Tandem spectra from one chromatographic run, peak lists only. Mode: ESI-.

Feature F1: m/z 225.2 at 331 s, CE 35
big peaks: 204.3
mid-size peaks: 156.4	164.4	180.5
small peaks: 136.2	140.6	162.8	184.5	205.6	206.6

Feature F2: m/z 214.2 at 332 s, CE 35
big peaks: 155.4
mid-size peaks: 156.5

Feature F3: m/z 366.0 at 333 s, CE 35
big peaks: 128.3	192.6	293.4	297.1	305.3	325.4	345.4
mid-size peaks: 173.3	212.9	215.4	251.4	261.3	281.6	319.5	321.7	353.2
small peaks: 112.4	231.2	285.3	301.2	317.3	347.2

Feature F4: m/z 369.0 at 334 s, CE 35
big peaks: 244.4	264.2	304.5	308.5	328.4	348.4
mid-size peaks: 130.4	131.2	178.2	180.6	194.2	216.4	224.5	252.2	288.4	300.5	302.2	306.8	320.4	340.5	350.2
small peaks: 214.4

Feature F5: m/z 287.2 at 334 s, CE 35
big peaks: 112.3	132.4	232.3
mid-size peaks: 116.4	154.9	182.4	240.6	246.4	266.2	266.7
small peaks: 158.5	183.1	188.4	198.5	202.3	206.2	206.6	214.4	216.0	226.4	226.9

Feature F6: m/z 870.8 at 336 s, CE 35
big peaks: 342.5	364.9	432.2	566.9	706.7	790.6	870.8
mid-size peaks: 304.9	348.5	360.5	376.4	378.4	383.5	442.3	465.4	498.8	526.3	598.6	624.5	642.5	666.6	830.7

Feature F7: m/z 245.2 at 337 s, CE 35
big peaks: 180.3	204.3	224.5
mid-size peaks: 156.2	160.4	176.3	178.4	180.9	182.2	184.4	245.3
small peaks: 112.3	118.2	132.2	140.0	146.6	158.3	162.5	177.0	194.4	198.4	216.1

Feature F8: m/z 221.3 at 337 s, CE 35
big peaks: 116.3	152.5	154.4
mid-size peaks: 128.3	132.4	136.2	144.1	155.1	156.4	174.0	174.2	180.2	200.1	200.4	204.4
small peaks: 142.2	150.1	160.9	172.7	176.4	192.4	221.6

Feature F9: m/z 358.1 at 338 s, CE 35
big peaks: 257.3	317.4	337.4
mid-size peaks: 112.2	116.1	138.5	171.4	214.5	233.4	239.7	253.3	275.1	277.4	293.4	297.2	313.5	339.4
small peaks: 169.3	185.4	204.3	299.7	312.0

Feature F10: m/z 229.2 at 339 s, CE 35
big peaks: 160.2	184.2	188.4	208.5
mid-size peaks: 120.3	142.4	144.1	164.5	177.9	180.4	208.1
small peaks: 168.2	182.4

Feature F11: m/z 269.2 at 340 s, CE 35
big peaks: 164.4	184.7	228.5	248.3
mid-size peaks: 128.3	144.4	188.5	204.3	206.7	208.4	220.4	222.6	224.4	240.5	269.4
small peaks: 116.3	120.2	136.1	186.2

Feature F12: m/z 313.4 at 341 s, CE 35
big peaks: 313.5
mid-size peaks: 154.5	254.8	266.4	272.4	278.7	292.4	293.3	294.4
small peaks: 112.3	120.0	130.5	138.4	140.4	188.3	190.9	208.5	223.3	233.4	249.2	252.6	273.3

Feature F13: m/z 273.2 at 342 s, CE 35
big peaks: 228.5	232.4
mid-size peaks: 140.4	164.3	168.5	170.3	172.3	188.4	192.2	202.5	204.5	206.5	208.4	212.6	244.3	252.5	253.2
small peaks: 124.3	148.1	176.2	210.3	252.1

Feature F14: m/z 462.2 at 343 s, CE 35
big peaks: 195.4	400.7
mid-size peaks: 139.3	196.2	264.7
small peaks: 152.3	204.2	224.4	381.2	401.8

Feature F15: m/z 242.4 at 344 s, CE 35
big peaks: 242.3
mid-size peaks: 180.5	202.2	222.4
small peaks: 128.5	133.2	154.4	156.3	159.5	166.3	174.3	176.7	178.4	197.6	227.1

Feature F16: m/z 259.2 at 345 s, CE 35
big peaks: 154.3	174.3	218.4	238.5
mid-size peaks: 130.2	156.4	170.4	192.5	194.2	196.2	198.3	214.8	259.4
small peaks: 110.3	116.4	144.5	152.2	178.4	210.3

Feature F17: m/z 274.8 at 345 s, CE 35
big peaks: 170.4	232.0	234.3	254.2
mid-size peaks: 120.2	126.5	171.0	190.3	190.8	206.3	210.4	214.5	230.4	233.3
small peaks: 140.2	146.4	162.2	174.2	186.1	188.4	194.4	256.2

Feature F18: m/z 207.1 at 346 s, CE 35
big peaks: 162.4
mid-size peaks: 118.1	166.3	186.2
small peaks: 146.4	178.3

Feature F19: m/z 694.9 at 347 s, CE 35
big peaks: 370.2	406.4	490.5	510.4	674.6	694.7
mid-size peaks: 254.7	310.7	395.5	404.4	410.7	440.6	442.4	470.2	479.7	515.0	528.7	530.5	550.5	596.5	614.5	634.6

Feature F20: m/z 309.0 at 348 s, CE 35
big peaks: 204.3	224.3	288.3
mid-size peaks: 135.2	188.5	216.5	228.5	248.3	251.5	260.5	268.4
small peaks: 192.4	200.2	208.3	209.2	220.6	225.5	242.2	244.7	264.5	280.2	290.3

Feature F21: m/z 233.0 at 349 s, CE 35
big peaks: 186.4	214.2
mid-size peaks: 114.2	120.0	144.2	185.2	188.4	192.4	212.4	215.1
small peaks: 166.3	187.1	204.2	213.1

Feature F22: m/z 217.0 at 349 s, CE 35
big peaks: 156.3	176.3	196.4
mid-size peaks: 106.1	120.3	132.3	148.3	152.4	155.4	167.2	168.1	170.4	172.3	188.6
small peaks: 153.0	197.9

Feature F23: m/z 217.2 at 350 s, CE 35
big peaks: 156.3	176.4	196.4
mid-size peaks: 110.2	128.3	132.5	148.3	152.3	154.1	170.2
small peaks: 136.4	155.1	168.4	171.7	177.3	188.2	217.2

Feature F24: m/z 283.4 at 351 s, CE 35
big peaks: 150.4	190.7	210.5	216.4	217.9	236.9	242.5	263.3	264.8	283.6
mid-size peaks: 124.5	167.4	181.6	195.3	220.4	223.3	238.8	243.3	262.5
small peaks: 193.8

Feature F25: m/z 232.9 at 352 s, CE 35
big peaks: 214.4
mid-size peaks: 168.3	186.4	204.3
small peaks: 128.2	144.2	166.4	172.4	184.5	188.5	192.5	205.5	212.6

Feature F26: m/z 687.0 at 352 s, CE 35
big peaks: 686.7
mid-size peaks: 352.4	358.4	364.6	388.4	394.6	400.4	424.4	432.5	434.3	436.3	442.3	458.5	462.6	483.1	502.3	546.5	562.6	586.6	602.9	606.5	646.7

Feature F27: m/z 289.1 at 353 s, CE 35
big peaks: 204.1	206.4	232.2	234.2	242.3	248.3	268.3
mid-size peaks: 114.2	116.4	130.2	136.2	140.5	154.2	162.4	164.4	180.4	182.2	202.5	208.3	224.3	228.2	244.5

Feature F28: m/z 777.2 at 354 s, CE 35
big peaks: 368.5	414.5	416.8	428.5	446.4	456.5	466.6	468.5	476.5	490.4	492.6	502.4	504.5	512.6	528.5	540.5	570.6	576.6	612.5	616.7	712.8	736.7

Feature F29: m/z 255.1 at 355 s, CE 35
big peaks: 170.3	190.5	214.3
mid-size peaks: 126.2	128.3	142.3	150.5	234.2
small peaks: 104.3	120.2	158.3	166.4	171.1	186.2	194.3	206.4	216.3	236.1	255.3

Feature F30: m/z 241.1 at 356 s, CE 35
big peaks: 116.3	132.4	196.4	220.4
mid-size peaks: 130.4	154.1	156.8	160.4	168.9	176.2	178.6	180.3	192.3	194.5	197.1	200.4
small peaks: 108.4	136.4	150.1	156.3	158.2	221.2

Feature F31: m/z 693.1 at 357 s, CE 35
big peaks: 468.6	488.4	652.7	692.8
mid-size peaks: 315.1	340.5	368.4	392.3	404.3	408.3	420.6	430.6	446.4	448.3	455.5	466.5	470.4	508.5	528.4	548.7	612.7	632.5

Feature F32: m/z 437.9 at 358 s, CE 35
big peaks: 264.4	313.4	317.3	333.5	353.6	357.5	377.4	397.4	409.5	417.4
mid-size peaks: 140.3	152.2	200.4	204.6	312.5	331.5	335.5	337.5	341.6	349.5	351.4	393.3

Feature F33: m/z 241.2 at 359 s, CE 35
big peaks: 132.4	196.5	220.3
mid-size peaks: 116.3	116.8	136.1	150.2	154.4	156.4	158.3	172.2	176.4	192.2	198.6	200.6
small peaks: 130.1	197.0	212.5	222.3

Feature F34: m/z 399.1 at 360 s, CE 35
big peaks: 318.4	338.4	358.4	378.4
mid-size peaks: 112.1	210.4	226.3	228.3	230.3	250.5	268.6	270.3	290.3	294.4	298.2	302.4	314.4	316.3	330.4	334.4	352.5
small peaks: 252.5

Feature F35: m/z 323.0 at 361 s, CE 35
big peaks: 198.4	282.4	302.4
mid-size peaks: 115.9	146.5	154.6	178.4	192.4	214.2	218.4	222.6	234.5	242.5	244.2	254.3	258.3	262.4	276.6	278.4
small peaks: 170.2	256.2	304.4

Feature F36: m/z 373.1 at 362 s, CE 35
big peaks: 228.5	248.3	312.4	332.5	352.5
mid-size peaks: 270.4	282.8	292.3	304.4	344.4	354.4
small peaks: 176.3	192.3	216.3	220.3	232.6	246.1	266.2	268.4	272.2	286.2	298.7

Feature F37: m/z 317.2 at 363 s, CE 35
big peaks: 212.3	228.3	232.4	256.5	270.7	276.4	296.3
mid-size peaks: 148.3	164.3	168.3	186.4	190.4	192.4	208.3	236.5	246.4	248.3	252.3	266.3	274.3	298.5	301.8

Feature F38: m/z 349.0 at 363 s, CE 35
big peaks: 308.5	328.4
mid-size peaks: 208.5	214.2	216.2	224.4	244.4	268.3	284.3	288.5	304.5
small peaks: 198.5	204.2	248.3	256.2	264.5	266.7	300.3	302.5	305.9	309.1	330.5

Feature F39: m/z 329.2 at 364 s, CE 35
big peaks: 248.4	308.4
mid-size peaks: 112.2	132.3	178.3	200.2	204.4	212.5	216.3	224.4	228.5	244.2	264.4	268.4	282.7	284.6	288.3	298.4
small peaks: 202.1	232.3	246.3	274.1

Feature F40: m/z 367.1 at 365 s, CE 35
big peaks: 306.5	326.4	346.4
mid-size peaks: 195.5	202.2	210.6	214.2	222.5	242.4	258.5	262.4	264.5	276.4	278.4	282.3	286.2	292.1	294.2	298.4	300.4	302.5	318.5

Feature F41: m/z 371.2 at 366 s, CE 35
big peaks: 306.5	310.5	324.6	330.4	350.4	352.3
mid-size peaks: 216.5	218.4	226.5	230.5	242.3	246.1	262.3	266.2	270.5	276.7	286.3	302.4	304.5	312.2	322.1	334.6

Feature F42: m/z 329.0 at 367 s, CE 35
big peaks: 308.4
mid-size peaks: 112.3	160.4	180.3	198.1	224.5	244.4	245.4	248.2	268.3	282.4	288.1	300.5	310.7
small peaks: 132.3	154.8	164.7	194.3	232.0	240.4	242.1	264.6

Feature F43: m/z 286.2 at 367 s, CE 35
big peaks: 112.3

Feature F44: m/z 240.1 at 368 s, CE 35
big peaks: 140.5	155.5	163.1	179.2	195.4	199.4	221.4
mid-size peaks: 171.3	191.2	191.6	193.3	219.3	223.1

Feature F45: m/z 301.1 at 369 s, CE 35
big peaks: 170.4	260.4	280.3
mid-size peaks: 132.4	144.4	148.3	164.4	166.7	176.3	192.3	196.3	216.1	216.4	232.4	236.4	240.3	255.1	256.5
small peaks: 128.1	218.2

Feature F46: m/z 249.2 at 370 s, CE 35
big peaks: 160.2	180.3	188.4	204.5	228.4	249.3
mid-size peaks: 116.2	164.4	178.4	208.7
small peaks: 141.0	154.1	185.1	220.2

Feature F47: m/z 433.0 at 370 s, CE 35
big peaks: 171.4	213.5
mid-size peaks: 214.4	300.5	308.5	328.5	352.4	372.4	392.3	412.3	414.6
small peaks: 216.2	270.9	284.2	288.2	298.3	304.5	306.5	324.4	326.4	340.4	366.5

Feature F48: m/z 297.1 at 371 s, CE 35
big peaks: 232.3	250.6	256.4	276.3
mid-size peaks: 112.3	164.5	168.4	174.5	188.4	192.4	204.2	210.3	212.5	228.3	236.4	238.6	248.5	252.5	268.8	278.5
small peaks: 213.8	248.2

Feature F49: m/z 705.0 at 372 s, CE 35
big peaks: 440.5	456.5	500.5	502.8	504.7	520.5	536.5	540.4	564.5	644.6	684.7	704.6
mid-size peaks: 396.3	416.4	446.5	454.6	460.4	480.5	492.1	558.6	580.7	604.6

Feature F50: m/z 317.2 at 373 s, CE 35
big peaks: 232.3	256.3	270.7	288.2	296.4
mid-size peaks: 170.1	172.5	174.4	184.4	192.2	198.4	204.5	212.3	214.4	216.2	228.1	229.2	248.3	252.5	274.2	276.4	297.1

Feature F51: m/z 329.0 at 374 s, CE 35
big peaks: 268.2	308.5
mid-size peaks: 112.2	160.3	174.4	180.4	192.3	196.5	200.6	204.4	224.4	226.3	244.3	248.5	268.8	284.4	288.3	309.3
small peaks: 164.4	198.7	232.2	329.3

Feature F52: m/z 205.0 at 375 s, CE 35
big peaks: 164.4
mid-size peaks: 116.3	120.3	140.3	144.3	156.3	176.5	184.2	184.7	205.2
small peaks: 122.4	134.4	136.3	146.5	154.1	158.1	160.4

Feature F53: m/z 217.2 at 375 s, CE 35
big peaks: 156.4	176.3	196.4
mid-size peaks: 122.4	128.3	148.2	152.3	153.0	155.4	158.4	166.3	168.3	170.4	188.4
small peaks: 142.4	198.7

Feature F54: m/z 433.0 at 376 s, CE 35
big peaks: 171.4	213.5
mid-size peaks: 258.1	288.5	306.5	308.4	312.4	328.4	352.5	372.5	392.4	412.4
small peaks: 155.4	174.7	244.7	324.4	332.4	342.5	344.4	348.4	368.3	414.3

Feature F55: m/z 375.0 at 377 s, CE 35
big peaks: 290.4	314.4	334.5	354.3	358.6
mid-size peaks: 202.4	242.4	246.4	250.4	270.3	306.3	356.4
small peaks: 158.9	204.5	230.0	232.6	268.4	274.2	286.3	310.3	330.6	336.5

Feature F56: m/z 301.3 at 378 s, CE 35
big peaks: 156.2	176.7	240.1	280.3
mid-size peaks: 196.5	198.6	216.4	238.8	252.4
small peaks: 171.1	182.0

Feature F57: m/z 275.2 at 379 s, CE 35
big peaks: 254.3
mid-size peaks: 140.2	142.4	146.4	162.6	170.3	190.5	194.1	214.3	228.5	232.6	234.3	256.3
small peaks: 116.7	120.5	204.2	226.3	232.0	255.3

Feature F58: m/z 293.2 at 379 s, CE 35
big peaks: 274.3
mid-size peaks: 191.5	192.5	208.5	220.6	224.4	232.3	235.6	248.4	272.1	275.3
small peaks: 135.0	154.6	188.2	204.4	206.2	228.2	248.9	252.6	293.2

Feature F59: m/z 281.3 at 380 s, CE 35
big peaks: 176.6	192.2	196.3	216.3	220.4	240.6	260.3
mid-size peaks: 116.3	128.1	130.1	148.2	150.5	154.6	156.6	182.4	194.4	200.6	232.1	234.5	240.2	261.1
small peaks: 126.3

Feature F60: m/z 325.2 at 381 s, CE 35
big peaks: 304.3
mid-size peaks: 138.4	170.3	216.2	220.3	260.4	264.1	284.3	306.9
small peaks: 172.4	212.2	214.9	218.9	244.3	278.7	305.7

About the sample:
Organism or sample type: Mus musculus
Instrument: ABI Sciex 5500 QTrap
Material: embryonic eye lens
Time: embryonic day 18.5
Method: EMS with IDA, negative mode, C18
Genotype: Gpx4 knockout
Run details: sample source: Eye lens tissue; chromatography: Reversed phase; Thermo Accucore C18 (100 x 4.6mm, 2um)
Dataset: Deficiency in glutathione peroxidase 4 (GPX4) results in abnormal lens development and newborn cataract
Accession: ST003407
